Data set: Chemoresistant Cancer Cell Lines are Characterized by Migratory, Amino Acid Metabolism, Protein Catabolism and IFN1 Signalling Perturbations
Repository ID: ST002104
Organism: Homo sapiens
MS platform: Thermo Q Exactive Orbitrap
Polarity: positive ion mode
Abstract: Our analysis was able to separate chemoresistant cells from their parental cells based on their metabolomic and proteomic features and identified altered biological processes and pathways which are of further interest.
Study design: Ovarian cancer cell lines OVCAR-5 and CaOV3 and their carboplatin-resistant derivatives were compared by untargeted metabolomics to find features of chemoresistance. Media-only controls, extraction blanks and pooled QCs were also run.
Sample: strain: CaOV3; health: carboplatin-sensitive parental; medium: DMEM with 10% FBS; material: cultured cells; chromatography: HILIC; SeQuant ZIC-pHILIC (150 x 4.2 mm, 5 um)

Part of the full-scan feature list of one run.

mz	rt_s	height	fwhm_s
238.1074	427	8.1e6	5
355.0633	429	6.6e8	6
194.0814	429	1.0e8	4
298.0968	429	5.9e7	5
134.0813	429	1.7e7	5
528.1791	429	1.4e7	5
181.1085	429	1.2e7	5
425.1378	430	9.4e7	5
515.1700	430	6.0e7	5
180.0657	430	3.1e7	4
192.0691	430	3.0e7	4
477.1116	430	2.0e7	4
226.1076	430	1.5e7	5
316.1293	430	1.0e7	4
146.0600	430	1.0e7	5
260.1857	430	8.5e6	4
123.0554	431	1.3e9	6
144.0657	431	1.6e7	8
162.0586	431	1.1e7	6
246.1699	432	4.7e8	10
167.0929	432	4.1e8	5
124.0526	432	7.6e6	6
290.1023	432	7.3e6	8
263.0961	433	8.6e7	9
148.0428	434	1.1e7	7
127.0391	438	6.3e7	12
126.0664	438	2.6e7	15
911.2439	440	7.7e6	9
456.1259	442	5.2e8	13
160.0434	442	8.7e6	15
212.0952	451	6.6e7	27
340.2595	451	6.2e7	32
190.1076	451	7.8e6	17
289.0919	455	2.0e7	12
397.1777	460	7.9e6	12
347.1408	461	2.8e7	14
346.1444	462	8.2e6	14
170.0964	463	2.0e7	14
170.0933	463	1.7e7	17
170.0813	464	2.9e9	15
152.0707	464	1.4e8	15
134.0601	464	3.1e7	15
396.2494	464	8.5e6	15
273.0295	465	1.3e7	13
170.0660	467	2.0e7	15
361.9621	467	1.9e7	14
170.1057	467	1.7e7	7
170.0616	467	1.3e7	6
377.1456	470	9.2e6	21
232.1349	471	1.5e7	14
232.1854	471	1.0e7	10
232.1540	473	2.5e9	16
85.0286	473	1.4e7	17
232.1158	475	1.0e7	11
232.1992	475	8.1e6	8
150.0551	476	7.8e6	19
168.0657	478	2.3e7	16
481.2119	480	1.9e7	18
335.1060	486	2.1e7	13
340.2595	487	8.0e7	97
413.7783	487	1.5e7	75
411.7802	487	8.8e6	77
410.1382	490	1.1e7	14
227.1755	491	4.8e7	103
326.8438	491	1.8e7	109
415.7767	491	1.1e7	75
350.1208	492	7.8e6	35
340.7611	492	3.1e7	96
324.8457	497	4.0e7	80
322.8475	497	3.0e7	123
233.9149	498	8.5e7	129
235.9131	499	7.6e7	129
220.0826	500	1.3e7	12
207.1130	501	1.2e7	16
237.9113	502	1.7e7	127
228.2686	502	9.4e6	53
268.1041	504	8.7e6	15
316.1365	505	1.3e7	31
341.2626	507	9.0e6	49
144.9823	508	2.6e8	162
103.9555	508	1.3e7	159
146.9805	512	1.2e8	161
305.1244	512	3.2e7	23
145.9855	513	1.3e7	160
222.1152	514	6.2e7	15
173.1286	514	1.4e7	30
461.2107	515	2.3e7	12
242.0999	516	2.4e7	38
441.2267	516	9.4e6	13
202.1076	517	1.5e7	15
220.1179	518	1.2e9	18
134.0272	519	7.2e7	18
258.1082	521	1.0e7	14
572.2275	523	1.7e7	12
134.1177	523	1.3e7	23
198.0875	524	2.0e8	18
375.0984	528	7.4e6	23
353.1164	529	7.5e8	17
705.2255	529	7.5e7	13
335.1059	529	8.6e6	20
727.2078	529	7.3e6	18
160.0424	530	1.0e7	17
309.1267	531	2.9e7	16
290.1235	537	3.2e7	15
296.1342	537	9.1e6	13
218.1388	538	1.4e8	14
205.0821	539	2.2e7	17
136.0619	541	1.4e7	13
255.0976	542	1.4e7	23
212.0953	543	1.2e8	75
146.0813	543	3.0e7	21
132.0657	543	1.8e7	17
330.1444	543	1.4e7	18
146.1177	546	8.9e6	17
328.1390	547	5.2e8	17
241.1547	548	7.9e6	16
350.1209	551	2.0e7	16
466.1757	553	1.0e7	9
441.1981	554	1.9e7	8
229.1547	554	1.0e7	15
114.0796	555	1.2e7	9
114.0505	555	7.8e6	5
171.0766	559	1.7e7	20
305.9472	559	9.3e6	14
307.9453	559	8.2e6	14
114.0664	560	2.2e9	15
227.1252	560	4.2e8	9
289.0469	560	6.3e7	11
115.0636	560	2.7e7	15
217.0146	560	2.1e7	15
219.0128	560	9.8e6	15
114.0586	561	1.3e7	15
114.0525	562	1.0e7	6
325.1540	562	8.9e6	16
407.2136	563	4.0e7	15
114.0822	563	1.4e7	10
130.1592	563	8.4e6	30
114.0554	564	1.1e7	23
171.1129	564	8.8e6	41
141.0660	565	1.1e7	34
373.2332	566	4.0e7	17
178.0864	567	1.4e7	15
276.1442	570	1.9e7	29
294.1547	571	4.8e8	20
212.0952	571	1.2e8	16
609.2838	571	1.0e7	14
316.1366	572	4.5e7	28
166.1099	575	1.8e7	5
166.1394	576	7.3e6	5
166.1011	580	2.7e7	20
103.0543	580	2.6e7	19
131.0493	580	2.0e7	19
207.1127	580	8.8e6	21
166.0335	580	8.6e6	11
107.0493	580	8.4e6	20
166.0749	580	2.6e7	21
166.1056	580	2.1e7	14
166.0589	580	1.6e7	9
166.1427	580	1.2e7	16
269.0355	581	7.4e6	16
557.1581	582	2.8e7	13
118.0653	582	2.1e7	19
166.0863	583	4.2e9	20
120.0809	583	9.4e8	21
392.0792	583	2.1e7	13
149.0598	583	2.1e7	21
167.0838	583	1.6e7	17
91.0540	584	7.4e6	19
331.1652	585	5.4e7	18
166.1136	585	2.1e7	5
176.1137	585	1.9e7	19
166.0629	587	2.5e7	21
166.1098	588	2.3e7	9
86.0965	593	1.6e7	5
295.1297	595	7.3e6	17
159.1131	596	1.0e7	15
340.2594	600	4.4e7	23
148.0969	600	1.9e7	13
130.0501	601	1.9e8	16
259.0924	603	3.6e7	13
131.0535	604	1.2e7	13
87.0999	612	9.2e6	8
132.1233	612	7.8e6	6
132.1198	614	2.7e7	5
132.0864	614	2.2e7	16
204.1232	615	2.7e8	23
132.0825	615	1.8e7	14
87.0999	615	1.0e7	13
324.1104	616	1.5e7	13
132.1416	616	1.2e7	18
132.0805	616	1.1e7	9
132.1155	618	1.8e7	14
455.2051	618	1.3e7	12
132.0618	618	1.2e7	10
173.1285	618	1.1e7	25
235.0505	618	8.6e6	14
139.1192	619	2.5e7	20
132.0883	619	1.3e7	10
263.1965	619	7.7e6	14
132.1102	619	1.9e7	15
